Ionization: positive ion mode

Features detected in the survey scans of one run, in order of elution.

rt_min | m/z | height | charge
4.20 | 159.107 | 3.1e1 | -
4.20 | 186.962 | 2.7e1 | -
4.20 | 115.969 | 1.2e1 | -
4.20 | 110.022 | 1.1e1 | -
4.25 | 446.125 | 2.1e1 | -
4.25 | 495.109 | 1.7e1 | -
4.25 | 186.959 | 2.4e1 | -
4.25 | 145.936 | 9.8e0 | -
4.27 | 339.073 | 1.7e1 | -
4.28 | 651.103 | 4.1e1 | -
4.28 | 945.662 | 2.3e1 | -
4.28 | 325.048 | 1.9e1 | -
4.28 | 1212.320 | 1.7e1 | -
4.28 | 614.146 | 1.0e1 | -
4.29 | 650.104 | 4.2e1 | -
4.29 | 1213.294 | 2.9e1 | -
4.30 | 617.149 | 5.1e1 | -
4.30 | 530.053 | 1.1e1 | -
4.30 | 287.064 | 3.6e1 | -
4.30 | 141.965 | 3.0e1 | -
4.30 | 479.121 | 2.5e1 | -
4.31 | 111.982 | 1.3e1 | -
4.31 | 102.014 | 1.1e1 | -
4.33 | 112.019 | 1.3e1 | -
4.33 | 611.157 | 1.1e1 | -
4.34 | 169.980 | 1.1e1 | -
4.35 | 535.153 | 3.0e1 | -
4.35 | 158.010 | 2.5e1 | -
4.35 | 110.020 | 1.2e1 | -
4.36 | 102.018 | 1.6e1 | -
4.36 | 100.508 | 9.1e0 | -
4.36 | 741.223 | 4.0e1 | -
4.36 | 742.214 | 1.8e1 | -
4.36 | 139.990 | 1.1e1 | -
4.36 | 154.995 | 1.1e1 | -
4.37 | 145.932 | 1.3e1 | -
4.38 | 426.030 | 4.1e1 | -
4.38 | 611.172 | 1.3e1 | -
4.38 | 578.171 | 1.0e1 | -
4.38 | 100.512 | 9.1e0 | -
4.39 | 566.162 | 4.9e1 | -
4.39 | 355.114 | 3.5e1 | -
4.40 | 771.226 | 4.6e1 | -
4.40 | 492.122 | 3.2e1 | -
4.41 | 464.147 | 1.4e1 | -
4.42 | 680.098 | 3.2e1 | -
4.42 | 1302.263 | 2.7e1 | -
4.42 | 340.053 | 1.3e1 | -
4.42 | 102.013 | 1.2e1 | -
4.45 | 130.971 | 5.0e1 | -
4.45 | 141.961 | 2.4e1 | -
4.46 | 481.225 | 3.3e1 | -
4.46 | 130.015 | 1.3e1 | -
4.46 | 804.767 | 1.2e1 | -
4.46 | 804.430 | 1.7e1 | -
4.46 | 155.039 | 1.2e1 | -
4.47 | 113.967 | 4.8e1 | -
4.48 | 736.754 | 2.6e1 | -
4.48 | 580.185 | 1.1e1 | -
4.49 | 112.017 | 1.6e1 | -
4.50 | 482.243 | 4.1e1 | -
4.50 | 737.414 | 2.4e1 | -
4.50 | 771.231 | 2.3e1 | -
4.51 | 128.956 | 4.4e1 | -
4.51 | 114.975 | 1.3e1 | -
4.52 | 102.016 | 1.5e1 | -
4.52 | 115.969 | 1.5e1 | -
4.52 | 159.973 | 9.1e0 | -
4.52 | 336.197 | 2.3e1 | -
4.52 | 333.209 | 1.7e1 | -
4.52 | 627.183 | 1.2e1 | -
4.53 | 565.156 | 4.6e1 | -
4.54 | 279.178 | 3.9e1 | -
4.54 | 566.179 | 1.1e1 | -
4.55 | 455.094 | 1.7e1 | -
4.55 | 145.938 | 1.4e1 | -
4.55 | 139.990 | 9.1e0 | -
4.56 | 158.008 | 2.5e1 | -
4.56 | 145.932 | 1.5e1 | -
4.57 | 186.961 | 3.9e1 | -
4.57 | 532.028 | 1.6e1 | -
4.57 | 423.131 | 1.0e1 | -
4.57 | 128.952 | 4.1e1 | -
4.57 | 307.104 | 1.9e1 | -
4.57 | 112.963 | 1.1e1 | -
4.58 | 604.289 | 2.9e1 | -
4.58 | 787.216 | 2.5e1 | 1
4.58 | 169.983 | 1.8e1 | -
4.59 | 158.006 | 3.0e1 | -
4.60 | 596.166 | 2.7e1 | -
4.61 | 577.165 | 2.8e1 | -
4.61 | 461.769 | 1.6e1 | -
4.62 | 356.233 | 2.8e1 | -
4.62 | 342.224 | 2.4e1 | -
4.62 | 591.160 | 1.0e1 | -
4.63 | 370.255 | 4.4e1 | -
4.63 | 163.136 | 3.3e1 | -
4.64 | 100.511 | 1.1e1 | -
4.65 | 520.203 | 4.4e1 | -
4.65 | 593.158 | 3.5e1 | -
4.65 | 757.201 | 3.5e1 | -
4.65 | 358.152 | 2.5e1 | -
4.65 | 565.159 | 1.6e1 | -
4.65 | 117.940 | 1.1e1 | -
4.66 | 741.195 | 3.8e1 | -
4.66 | 341.141 | 2.2e1 | -
4.68 | 186.961 | 3.7e1 | -
4.68 | 787.237 | 1.4e1 | -
4.68 | 381.105 | 2.0e1 | -
4.69 | 546.049 | 4.8e1 | -
4.70 | 500.049 | 3.8e1 | -
4.70 | 625.197 | 1.0e1 | -
4.71 | 327.089 | 4.4e1 | -
4.73 | 114.971 | 1.3e1 | -
4.74 | 111.988 | 2.2e1 | -
4.74 | 102.016 | 1.5e1 | -
4.74 | 701.165 | 1.4e1 | -
4.75 | 141.963 | 3.6e1 | -
4.76 | 130.969 | 5.0e1 | 1
4.76 | 433.119 | 3.0e1 | -
4.77 | 112.965 | 1.8e1 | -
4.79 | 577.155 | 3.5e1 | -
4.79 | 110.020 | 1.2e1 | -
4.80 | 577.170 | 2.6e1 | -
4.80 | 171.998 | 1.2e1 | -
4.80 | 156.971 | 1.1e1 | -
4.81 | 115.970 | 1.2e1 | -
4.81 | 145.936 | 1.2e1 | -
4.82 | 207.071 | 4.5e1 | -
4.82 | 117.936 | 1.2e1 | -
4.84 | 110.023 | 1.1e1 | -
4.84 | 758.015 | 1.0e1 | -
4.85 | 975.264 | 3.2e1 | -
4.85 | 860.136 | 3.5e1 | -
4.85 | 209.157 | 2.4e1 | -
4.85 | 515.113 | 1.5e1 | -
4.87 | 525.138 | 2.4e1 | -
4.87 | 714.086 | 2.0e1 | -
4.87 | 147.051 | 1.1e1 | -
4.88 | 334.093 | 2.4e1 | -
4.88 | 413.073 | 1.8e1 | -
4.88 | 1038.181 | 1.2e1 | -
4.89 | 648.094 | 1.7e1 | -
4.90 | 408.220 | 4.4e1 | -
4.90 | 177.059 | 1.7e1 | -
4.94 | 159.968 | 1.3e1 | -
4.94 | 130.013 | 1.2e1 | -
4.95 | 111.985 | 2.1e1 | -
4.95 | 171.992 | 1.1e1 | -
4.96 | 128.953 | 4.1e1 | -
4.96 | 567.192 | 2.2e1 | -
4.96 | 102.016 | 1.5e1 | -
4.97 | 595.176 | 3.1e1 | -
4.98 | 453.241 | 1.1e1 | -
5.01 | 154.995 | 1.4e1 | -
5.01 | 189.090 | 1.7e1 | -
5.01 | 145.936 | 1.5e1 | -
5.01 | 596.171 | 1.0e1 | -
5.02 | 158.004 | 2.6e1 | -
5.03 | 100.511 | 1.0e1 | -
5.04 | 186.962 | 4.1e1 | -
5.04 | 177.060 | 1.9e1 | -
5.04 | 130.014 | 1.1e1 | -
5.05 | 331.084 | 5.2e1 | -
5.05 | 112.963 | 1.4e1 | -
5.05 | 463.135 | 1.2e1 | -
5.08 | 115.971 | 1.6e1 | -
5.09 | 159.970 | 1.2e1 | -
5.10 | 207.069 | 3.0e1 | -
5.10 | 654.178 | 1.6e1 | -
5.10 | 171.998 | 1.0e1 | -
5.11 | 289.094 | 4.8e1 | -
5.11 | 425.209 | 4.4e1 | -
5.11 | 479.126 | 4.1e1 | -
5.11 | 145.054 | 3.9e1 | -
5.11 | 186.961 | 3.5e1 | -
5.11 | 271.088 | 2.6e1 | -
5.11 | 103.041 | 2.1e1 | -
5.11 | 102.014 | 1.4e1 | -
5.11 | 139.990 | 9.1e0 | -
5.12 | 163.063 | 4.5e1 | -
5.12 | 127.043 | 4.5e1 | -
5.12 | 569.196 | 3.8e1 | -
5.12 | 141.965 | 3.6e1 | -
5.14 | 115.967 | 1.4e1 | -
5.14 | 110.017 | 1.3e1 | -
5.15 | 802.238 | 1.2e1 | -
5.18 | 477.146 | 1.4e1 | -
5.18 | 169.985 | 1.2e1 | -
5.18 | 177.063 | 1.1e1 | -
5.18 | 158.008 | 3.0e1 | -
5.19 | 578.133 | 2.1e1 | -
5.21 | 507.210 | 2.5e1 | -
5.23 | 207.072 | 1.0e1 | -
5.23 | 742.201 | 1.8e1 | -
5.23 | 154.990 | 1.5e1 | -
5.24 | 331.083 | 4.3e1 | -
5.24 | 114.973 | 1.5e1 | -
5.25 | 877.258 | 2.0e1 | -
5.25 | 130.011 | 1.6e1 | -
5.27 | 186.962 | 4.3e1 | -
5.28 | 331.091 | 3.5e1 | -
5.28 | 332.085 | 1.4e1 | -
5.30 | 492.127 | 3.4e1 | -
5.31 | 527.166 | 1.5e1 | -
5.32 | 169.978 | 9.1e0 | -
5.33 | 465.135 | 1.0e1 | -
5.34 | 112.962 | 2.1e1 | -
5.34 | 159.976 | 1.4e1 | -
5.35 | 172.001 | 1.6e1 | -
5.35 | 115.964 | 1.5e1 | -
5.37 | 117.941 | 9.1e0 | -
5.38 | 158.009 | 2.4e1 | -
5.38 | 102.017 | 1.4e1 | -
5.39 | 145.933 | 1.5e1 | -
5.39 | 169.986 | 1.2e1 | -
5.40 | 110.021 | 2.4e1 | -
5.40 | 102.014 | 1.4e1 | -
5.41 | 845.213 | 3.3e1 | -
5.41 | 111.988 | 2.0e1 | -
5.42 | 130.010 | 1.9e1 | -
5.46 | 115.968 | 1.3e1 | -
5.46 | 114.970 | 1.2e1 | -
5.47 | 171.997 | 1.3e1 | -
5.49 | 186.966 | 3.9e1 | -
5.49 | 177.055 | 1.2e1 | -
5.50 | 159.963 | 1.0e1 | -
5.51 | 169.984 | 1.1e1 | -
5.51 | 156.970 | 1.1e1 | -
5.52 | 155.002 | 1.2e1 | -
5.54 | 719.229 | 2.4e1 | -
5.54 | 177.062 | 1.2e1 | -
5.56 | 111.983 | 1.7e1 | -
5.58 | 725.198 | 2.1e1 | -
5.58 | 169.988 | 1.0e1 | -
5.59 | 159.968 | 1.4e1 | -
5.61 | 111.987 | 2.1e1 | -
5.61 | 100.511 | 1.2e1 | -
5.61 | 143.966 | 9.1e0 | -
5.62 | 117.938 | 1.2e1 | -
5.62 | 111.522 | 9.0e0 | -
5.63 | 115.965 | 1.2e1 | -
5.66 | 130.014 | 1.5e1 | -
5.67 | 141.965 | 4.2e1 | -
5.67 | 110.021 | 1.9e1 | -
5.67 | 145.933 | 1.7e1 | -
5.67 | 112.961 | 1.5e1 | -
5.68 | 158.009 | 2.9e1 | -
5.68 | 100.508 | 1.2e1 | -
5.69 | 586.282 | 2.1e1 | -
5.70 | 451.153 | 4.5e1 | -
5.70 | 433.147 | 1.8e1 | -
5.72 | 591.236 | 1.4e1 | -
5.72 | 102.019 | 1.4e1 | -
5.72 | 331.091 | 1.9e1 | -
5.73 | 156.969 | 1.2e1 | -
5.74 | 611.131 | 2.5e1 | -
5.80 | 111.984 | 2.2e1 | -
5.82 | 145.933 | 1.3e1 | -
5.83 | 746.220 | 4.3e1 | 1
5.83 | 100.511 | 1.3e1 | -
5.83 | 169.985 | 1.5e1 | -
5.84 | 579.152 | 2.7e1 | -
5.85 | 114.974 | 1.3e1 | -
5.86 | 112.965 | 1.5e1 | -
5.86 | 111.522 | 1.1e1 | -
5.89 | 579.152 | 2.7e1 | -
5.89 | 828.124 | 2.3e1 | -
5.89 | 778.239 | 2.0e1 | -
5.90 | 237.963 | 3.8e1 | -
5.90 | 112.018 | 2.5e1 | -
5.90 | 1048.150 | 2.1e1 | -
5.90 | 757.205 | 1.9e1 | -
5.91 | 121.030 | 2.2e1 | -
5.91 | 154.996 | 1.7e1 | -
5.91 | 497.245 | 1.1e1 | -
5.92 | 515.250 | 3.2e1 | -
5.92 | 159.973 | 1.7e1 | -
5.93 | 156.972 | 1.3e1 | -
5.94 | 1048.433 | 2.0e1 | -
5.95 | 130.011 | 1.5e1 | -
5.96 | 186.963 | 4.3e1 | -
6.02 | 130.015 | 1.4e1 | -
6.03 | 111.988 | 2.0e1 | -
6.04 | 111.984 | 2.1e1 | -
6.07 | 579.142 | 2.7e1 | -
6.07 | 172.002 | 1.6e1 | -
6.07 | 117.936 | 1.0e1 | -
6.08 | 171.997 | 1.7e1 | -
6.08 | 115.968 | 1.7e1 | -
6.08 | 102.014 | 1.5e1 | -
6.08 | 780.103 | 9.1e0 | -
6.10 | 159.966 | 1.1e1 | -
6.12 | 112.959 | 1.1e1 | -
6.13 | 629.138 | 2.1e1 | -
6.13 | 145.938 | 1.7e1 | -
6.13 | 241.896 | 1.0e1 | -
6.14 | 325.110 | 1.4e1 | -
6.14 | 130.013 | 1.2e1 | -
6.14 | 115.965 | 1.2e1 | -
6.15 | 114.971 | 9.1e0 | -
6.16 | 689.218 | 1.8e1 | -
6.19 | 100.509 | 1.6e1 | -
6.19 | 182.989 | 1.1e1 | -
6.21 | 154.997 | 1.7e1 | -
6.21 | 169.984 | 1.2e1 | -
6.22 | 184.990 | 1.1e1 | -
6.24 | 112.019 | 2.9e1 | -
6.24 | 158.007 | 2.7e1 | -
6.24 | 111.521 | 1.2e1 | -
6.25 | 115.969 | 2.1e1 | -
6.25 | 112.962 | 1.6e1 | -
6.25 | 117.939 | 1.1e1 | -
6.30 | 130.012 | 1.6e1 | -
6.32 | 145.934 | 1.4e1 | -
6.33 | 114.972 | 1.3e1 | -
6.33 | 714.296 | 1.3e1 | -
6.34 | 102.014 | 1.4e1 | -
6.36 | 457.125 | 2.2e1 | -
6.38 | 241.896 | 1.0e1 | -
6.38 | 130.014 | 1.6e1 | -
6.39 | 169.987 | 1.4e1 | -
6.40 | 139.991 | 1.4e1 | -
6.42 | 130.009 | 1.4e1 | -
6.42 | 145.938 | 1.4e1 | -
6.44 | 112.959 | 1.4e1 | -
6.45 | 171.995 | 1.6e1 | -
6.45 | 269.141 | 1.0e1 | -
6.46 | 159.972 | 1.5e1 | -
6.46 | 143.967 | 1.1e1 | -
6.48 | 111.987 | 2.4e1 | -
6.48 | 110.022 | 1.9e1 | -
6.49 | 236.946 | 1.4e1 | -
6.51 | 169.982 | 2.2e1 | -
6.51 | 156.974 | 1.5e1 | -
6.52 | 112.963 | 1.4e1 | -
6.53 | 111.524 | 1.0e1 | -
6.54 | 145.933 | 1.7e1 | -
6.55 | 141.963 | 3.7e1 | -
6.55 | 171.997 | 1.1e1 | -
6.55 | 143.963 | 9.7e0 | -
6.55 | 303.886 | 9.1e0 | -
6.55 | 100.511 | 1.6e1 | -
6.55 | 1461.870 | 1.1e1 | -
6.59 | 114.972 | 1.3e1 | -
6.60 | 117.940 | 9.5e0 | -
6.61 | 102.014 | 1.2e1 | -
6.61 | 729.383 | 1.2e1 | -
6.61 | 568.336 | 1.1e1 | -
6.63 | 112.960 | 1.3e1 | -
6.65 | 111.989 | 2.6e1 | -
6.65 | 111.522 | 1.2e1 | -
6.66 | 115.971 | 2.5e1 | -
6.67 | 184.984 | 9.1e0 | -
6.68 | 143.964 | 1.0e1 | -
6.71 | 114.969 | 1.0e1 | -
6.71 | 172.000 | 1.2e1 | -
6.74 | 111.986 | 3.0e1 | -
6.80 | 184.987 | 1.2e1 | -
6.82 | 141.962 | 4.1e1 | -
6.82 | 110.020 | 2.8e1 | -
6.82 | 154.997 | 1.6e1 | -
6.82 | 114.977 | 9.1e0 | -
6.83 | 258.894 | 1.2e1 | -
6.88 | 114.970 | 1.0e1 | -
6.89 | 131.974 | 9.1e0 | -
6.90 | 102.017 | 1.4e1 | -
6.93 | 143.961 | 1.0e1 | -
6.95 | 169.979 | 2.1e1 | -
6.95 | 111.520 | 1.1e1 | -
6.97 | 112.961 | 1.4e1 | -
6.97 | 117.961 | 1.1e1 | -
6.98 | 117.938 | 1.0e1 | -
6.98 | 114.968 | 1.2e1 | -
6.99 | 112.019 | 3.6e1 | -
6.99 | 111.989 | 2.4e1 | -
6.99 | 130.012 | 1.5e1 | -
7.00 | 172.001 | 1.8e1 | -
7.00 | 100.511 | 1.4e1 | -
7.01 | 114.973 | 1.2e1 | -
7.03 | 158.008 | 2.7e1 | -
7.04 | 171.996 | 1.6e1 | -
7.04 | 141.965 | 3.2e1 | -
7.05 | 112.521 | 9.1e0 | -
7.06 | 111.987 | 2.0e1 | -
7.08 | 182.987 | 1.0e1 | -
7.09 | 169.982 | 1.5e1 | -
7.09 | 241.896 | 1.1e1 | -
7.10 | 527.154 | 3.3e1 | 1
7.10 | 158.011 | 2.7e1 | -
7.10 | 145.940 | 1.7e1 | -
7.12 | 169.986 | 1.8e1 | -
7.12 | 267.067 | 1.6e1 | -
7.13 | 177.135 | 1.5e1 | -
7.13 | 130.015 | 1.2e1 | -
7.13 | 143.961 | 1.2e1 | -
7.13 | 159.118 | 1.0e1 | -
7.14 | 710.373 | 5.1e1 | -
7.14 | 383.161 | 3.6e1 | -
7.14 | 711.389 | 3.0e1 | -
